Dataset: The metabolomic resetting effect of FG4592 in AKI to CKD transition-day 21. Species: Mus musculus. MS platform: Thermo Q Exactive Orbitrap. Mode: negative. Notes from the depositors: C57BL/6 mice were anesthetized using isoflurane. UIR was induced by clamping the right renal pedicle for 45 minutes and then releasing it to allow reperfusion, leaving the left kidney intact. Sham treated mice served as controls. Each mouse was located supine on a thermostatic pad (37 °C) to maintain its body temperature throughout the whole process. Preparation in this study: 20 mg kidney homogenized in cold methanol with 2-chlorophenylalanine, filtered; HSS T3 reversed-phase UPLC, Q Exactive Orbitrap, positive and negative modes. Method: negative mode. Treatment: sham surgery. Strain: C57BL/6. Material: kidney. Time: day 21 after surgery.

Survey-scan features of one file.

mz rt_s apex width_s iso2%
222.059 491 2.8e4 4 -
241.145 492 3.1e4 12 -
235.954 492 8.9e4 56 -
286.913 492 3.3e4 4 -
313.932 492 2.9e4 53 -
248.006 492 3.9e4 4 -
182.093 492 3.0e4 24 -
122.023 493 5.0e5 34 -
307.131 493 1.2e5 3 -
201.113 493 1.0e5 8 -
143.915 494 4.3e5 81 -
272.884 494 1.7e5 82 -
134.895 494 3.7e4 4 -
200.129 494 6.1e4 4 -
282.992 494 2.5e4 3 -
261.979 495 2.7e4 49 -
212.002 496 3.4e4 5 -
208.061 496 3.2e4 8 -
284.151 496 2.8e4 4 -
261.071 497 1.4e5 4 -
313.121 497 6.6e4 6 -
514.326 497 1.0e5 4 -
487.307 497 4.9e4 4 -
183.092 497 3.5e4 4 -
951.715 497 3.0e4 3 -
242.140 498 7.9e4 5 -
343.213 498 2.6e4 19 -
278.107 499 6.0e4 4 -
273.884 499 4.8e4 62 -
215.877 499 4.0e4 43 -
293.064 500 6.2e4 4 -
281.140 500 5.6e4 11 -
129.055 501 2.3e5 56 -
169.086 501 6.0e4 9 -
168.029 502 2.8e4 48 -
247.155 503 1.0e5 8 -
229.053 503 5.6e4 5 -
150.000 503 3.1e4 123 -
238.870 503 2.7e4 17 -
515.088 503 4.7e4 4 -
234.974 503 2.7e4 4 -
473.147 504 3.3e4 3 -
154.014 504 2.6e4 93 -
291.092 505 3.2e4 4 -
223.097 505 2.6e4 6 -
263.129 506 1.1e5 5 -
208.098 506 5.5e4 6 -
152.046 506 3.3e4 45 -
302.198 506 5.3e4 9 -
134.895 506 4.4e4 8 -
374.202 506 3.6e4 7 -
320.151 507 1.1e5 4 -
268.156 507 3.4e4 4 -
256.156 507 5.0e4 5 -
257.176 508 1.4e5 13 -
417.214 508 3.0e4 14 -
273.172 508 9.7e4 7 -
268.029 509 4.5e4 4 -
190.050 509 4.5e4 11 -
393.066 509 3.4e4 3 -
396.152 511 1.1e5 3 -
369.133 511 9.8e4 3 -
157.086 511 8.4e4 14 -
379.162 511 1.2e5 4 -
172.040 511 6.8e4 8 -
253.051 512 4.8e4 4 -
213.088 512 2.5e4 69 -
210.113 513 1.9e5 4 -
255.053 513 1.5e5 4 -
433.115 513 1.3e5 4 -
265.030 513 6.5e4 4 -
134.895 513 4.3e4 9 -
514.326 514 7.8e4 4 -
487.307 514 6.4e4 4 -
212.129 514 4.5e4 5 -
403.127 514 4.4e4 3 -
393.098 514 3.5e4 2 -
357.121 515 3.8e4 3 -
167.836 515 3.5e4 32 -
374.202 515 3.4e4 8 -
420.117 515 3.1e4 3 -
167.931 515 2.8e4 49 -
348.149 516 2.9e4 3 -
187.087 516 2.0e5 4 -
254.140 517 3.0e4 9 -
363.019 517 4.9e4 3 -
383.212 518 3.1e5 4 -
109.003 518 5.7e5 100 -
401.219 518 5.3e4 8 -
228.160 518 4.3e4 12 -
88.011 518 2.5e4 187 -
415.199 518 5.1e4 8 -
335.024 518 2.8e4 3 -
355.141 519 5.5e5 5 -
418.137 519 3.5e4 4 -
169.833 519 2.9e4 47 -
375.132 519 2.7e4 3 -
242.140 520 3.6e4 11 -
309.102 523 3.2e4 7 -
121.028 524 3.3e5 6 -
373.151 524 4.0e4 3 -
348.149 524 9.7e4 3 -
273.172 525 6.9e4 14 -
222.113 525 3.3e4 5 -
124.039 525 3.7e5 158 -
121.028 526 3.2e5 41 -
353.155 526 2.0e5 3 -
183.102 526 4.5e4 13 -
188.035 526 3.2e4 11 -
178.025 526 2.5e4 13 -
173.118 526 9.7e4 49 -
287.024 527 4.8e4 3 -
224.129 527 2.6e4 12 -
371.245 528 3.0e4 7 -
369.229 528 2.8e5 15 -
291.001 528 4.5e4 5 -
198.113 528 4.4e4 9 -
323.126 528 3.2e4 4 -
191.068 531 4.7e5 5 -
389.059 531 6.1e4 5 -
270.172 531 3.3e4 5 -
245.013 531 2.7e4 4 -
135.044 532 2.2e5 8 -
265.145 532 2.9e4 43 -
228.160 533 2.7e4 5 -
286.167 533 1.2e5 5 -
260.097 533 9.7e4 3 -
251.104 533 5.9e4 4 -
432.225 533 5.0e4 17 -
267.161 533 2.6e4 42 -
395.165 534 5.5e4 3 -
414.214 534 5.4e4 4 -
431.230 534 4.1e4 16 -
125.899 534 3.3e4 8 -
447.094 534 2.9e4 2 -
262.112 534 4.6e4 4 -
269.140 534 3.8e4 17 -
324.966 534 3.6e4 3 -
326.963 534 3.3e4 3 -
145.050 535 1.3e5 232 -
243.160 535 4.2e4 24 -
405.206 535 2.7e4 20 -
202.090 535 1.1e5 4 -
229.144 535 6.3e4 14 -
343.225 535 3.3e4 3 -
164.926 535 3.0e4 150 -
353.155 535 2.6e4 2 -
309.172 536 5.1e4 20 -
200.129 537 1.8e5 4 -
253.145 537 4.9e4 8 -
285.089 537 3.3e4 3 -
222.113 537 1.7e5 5 -
227.129 537 1.4e5 16 -
361.203 537 8.1e4 4 -
315.182 537 2.6e4 18 -
305.161 538 3.6e4 3 -
273.135 538 2.9e4 7 -
337.039 538 2.7e4 3 -
313.121 538 1.1e5 10 -
300.182 539 9.9e4 11 -
243.124 539 5.9e4 8 -
134.895 539 4.0e4 3 -
298.167 539 3.4e4 6 -
986.752 539 3.0e4 4 -
175.959 539 2.5e4 21 -
174.955 540 5.3e5 129 -
212.129 541 3.3e4 10 -
181.086 541 3.3e4 14 -
277.146 541 3.1e4 30 -
183.076 541 2.8e4 35 -
357.240 541 3.3e5 5 -
130.050 541 2.6e5 284 -
986.808 541 4.7e4 3 -
420.236 542 2.0e5 4 -
401.219 542 5.0e4 9 -
411.109 542 3.7e4 4 -
393.217 542 3.2e4 5 -
457.166 542 2.6e4 3 -
375.132 542 5.9e4 4 -
421.138 542 3.8e4 4 -
363.178 543 2.9e4 10 -
986.873 543 2.9e4 5 -
270.172 543 2.8e4 8 -
242.944 543 3.8e4 50 -
196.025 543 2.6e4 5 -
224.129 544 2.7e5 6 -
328.214 544 3.7e4 3 -
255.161 545 5.1e4 11 -
174.055 545 7.8e4 5 -
383.212 546 5.6e5 4 4
191.034 546 2.8e5 718 -
414.215 546 4.4e4 4 -
241.054 546 3.3e4 3 -
240.994 547 3.3e4 3 -
401.089 547 2.8e4 4 -
244.986 547 1.4e5 13 -
349.003 547 6.4e4 5 -
180.989 548 6.9e4 12 -
204.946 548 2.8e4 5 -
406.022 549 5.9e4 5 -
389.032 549 3.1e4 3 -
275.097 549 5.4e4 9 -
606.246 550 2.6e5 3 -
245.049 550 6.5e4 4 -
447.188 550 4.6e4 6 -
189.076 550 3.1e4 116 -
465.146 551 5.2e4 5 -
122.023 551 4.9e5 48 -
294.139 551 5.5e4 4 -
225.080 551 3.5e4 3 -
134.046 552 6.3e5 47 -
229.054 552 1.2e5 6 -
381.196 552 4.6e4 5 -
125.899 552 2.7e4 11 -
355.141 553 9.5e4 4 -
316.214 553 4.4e4 10 -
347.245 553 4.3e4 7 -
415.235 553 3.8e4 8 -
119.024 553 2.6e4 31 -
369.229 553 1.9e5 7 -
326.018 553 4.1e4 16 -
309.171 553 2.8e4 14 -
315.175 554 8.2e4 3 -
337.040 554 6.6e4 3 -
269.140 554 5.6e4 6 -
270.172 554 4.8e4 5 -
235.098 554 3.2e4 4 -
607.254 555 3.1e5 3 -
129.054 555 2.2e5 273 -
241.145 555 6.4e4 18 -
397.227 555 4.6e4 4 -
259.113 555 3.7e4 3 -
352.181 555 2.9e4 4 -
432.225 555 2.8e4 6 -
262.145 555 2.5e4 4 -
141.923 555 4.7e5 12 -
256.156 555 7.5e4 4 -
369.196 555 5.1e4 4 -
222.113 556 2.7e5 5 -
371.135 556 7.2e4 4 -
377.087 556 2.9e4 43 -
217.098 556 2.9e4 5 -
349.003 556 2.0e5 4 -
149.990 556 3.8e4 8 -
369.968 556 2.7e4 15 -
138.027 557 3.3e4 151 -
387.203 557 1.6e5 4 -
341.115 557 4.1e4 8 -
254.140 557 3.2e4 4 -
189.041 558 2.8e4 58 -
360.150 559 6.9e4 4 -
185.118 559 6.6e4 12 -
301.203 559 2.6e4 10 -
313.121 559 8.6e4 7 -
270.901 559 4.9e4 4 -
343.141 559 4.6e4 4 -
272.898 559 3.8e4 4 -
125.899 559 3.0e4 10 -
152.001 560 2.6e4 21 -
321.044 560 1.1e5 4 -
134.895 560 5.6e4 4 -
351.055 560 4.8e4 4 -
248.129 561 4.6e4 4 -
364.181 561 3.7e4 5 -
167.931 562 3.3e4 36 -
159.055 562 2.5e4 48 -
222.113 562 2.1e5 4 -
134.024 563 3.4e4 7 -
178.123 563 3.2e4 5 -
125.899 563 2.8e4 3 -
408.167 564 1.2e5 4 -
124.039 564 3.6e5 33 -
246.117 564 8.8e4 4 -
606.246 564 4.0e4 6 -
198.113 564 3.6e4 9 -
315.040 565 3.6e4 5 -
218.986 565 2.8e4 10 -
195.139 565 4.2e4 3 -
181.061 565 3.0e4 76 -
198.077 565 2.7e4 60 -
239.129 566 8.4e4 5 -
152.071 566 3.5e4 10 -
125.899 566 2.7e4 3 -
226.145 566 1.6e5 4 -
381.196 566 3.5e4 5 -
150.041 566 2.7e4 12 -
294.954 566 2.5e4 39 -
268.066 567 2.5e5 4 -
252.034 567 1.1e5 4 -
440.164 567 8.3e4 3 -
467.183 567 6.5e4 3 -
442.161 567 3.3e4 3 -
275.097 567 2.9e4 6 -
204.102 567 2.9e4 3 -
194.067 567 2.8e4 48 -
313.121 568 1.1e5 7 -
264.093 568 2.9e4 4 -
178.902 568 2.7e4 32 -
123.055 568 3.0e4 14 -
125.899 568 2.8e4 4 -
383.212 569 8.9e4 4 -
235.954 569 6.6e4 32 -
118.029 569 2.6e4 22 -
242.176 570 3.7e5 10 -
244.156 570 1.3e5 4 -
397.227 570 5.5e4 8 -
474.852 570 2.9e4 3 -
470.857 570 7.8e4 4 -
237.113 570 7.1e4 5 -
472.854 570 5.7e4 4 -
468.860 570 4.3e4 4 -
270.172 570 3.6e4 4 -
132.056 570 2.5e4 103 -
207.139 571 3.5e4 4 -
385.272 571 3.2e4 4 -
183.004 571 4.7e4 6 -
366.196 572 1.2e5 4 -
125.899 572 3.0e4 4 -
250.018 572 2.6e4 21 -
377.071 573 6.1e5 4 -
306.172 573 3.9e4 3 -
238.109 574 5.8e4 4 -
126.928 574 2.6e4 26 -
380.159 574 9.6e4 3 -
387.979 574 2.7e4 10 -
136.014 574 2.7e4 24 -
121.028 575 3.2e5 10 -
169.833 575 5.9e4 23 -
162.981 575 3.3e4 22 -
211.046 575 3.3e4 3 -
255.881 575 3.0e4 28 -
215.877 575 2.8e4 17 -
153.868 576 6.6e4 32 -
167.836 576 5.3e4 7 -
240.871 576 2.7e4 27 -
145.061 576 2.6e4 40 -
189.030 576 2.5e4 45 -
353.035 576 5.9e5 6 5
221.082 576 1.9e5 6 -
236.096 576 1.7e5 4 -
125.899 576 3.9e4 7 -
161.913 576 3.6e4 35 -
171.831 576 3.2e4 23 -
296.187 576 3.0e4 4 -
211.134 576 2.7e4 41 -
121.028 576 3.6e5 34 -
142.050 577 4.2e5 114 -
294.983 577 4.8e4 6 -
135.011 577 2.8e4 93 -
177.902 577 1.4e5 65 -
230.986 578 1.2e5 5 -
353.234 578 2.8e4 7 -
136.998 578 2.7e5 123 -
134.895 579 7.0e4 5 -
415.235 579 4.8e4 8 -
254.148 580 5.4e4 10 -
327.967 580 2.6e4 22 -
201.906 580 2.8e4 9 -
366.196 581 6.9e4 4 -
209.154 581 1.0e5 10 -
410.223 582 3.0e4 4 -
287.057 582 2.9e4 3 -
275.097 583 1.9e5 5 -
583.362 583 3.8e4 11 -
399.207 583 3.3e4 7 -
204.946 583 3.3e4 4 -
223.046 584 3.5e4 136 -
319.177 584 8.0e4 4 -
125.899 584 3.1e4 9 -
380.212 584 2.7e4 8 -
253.145 585 3.3e5 10 -
232.925 585 3.3e4 24 -
238.145 586 4.2e5 4 -
255.161 586 2.9e4 28 -
314.198 586 5.2e4 10 -
125.899 587 3.3e4 4 -
226.145 587 3.0e5 5 -
145.998 587 3.0e4 32 -
99.044 587 2.5e4 55 -
142.050 587 3.7e5 9 -
195.069 588 4.7e4 4 -
275.187 588 3.1e4 4 -
214.145 588 2.8e4 4 -
187.133 588 7.4e4 17 -
269.177 588 4.9e4 24 -
149.035 589 8.9e4 4 -
605.238 590 5.1e4 3 -
362.147 590 4.8e4 4 -
268.948 590 2.7e4 2 -
266.951 590 2.6e4 2 -
153.066 590 2.6e4 124 -
364.181 590 4.6e4 5 -
392.187 590 3.2e4 2 -
377.086 590 2.9e4 28 -
125.899 590 2.7e4 3 -
424.239 590 2.6e4 5 -
329.191 590 3.0e5 4 -
397.227 590 1.4e5 7 -
400.999 590 8.0e4 14 -
257.176 590 4.1e4 22 -
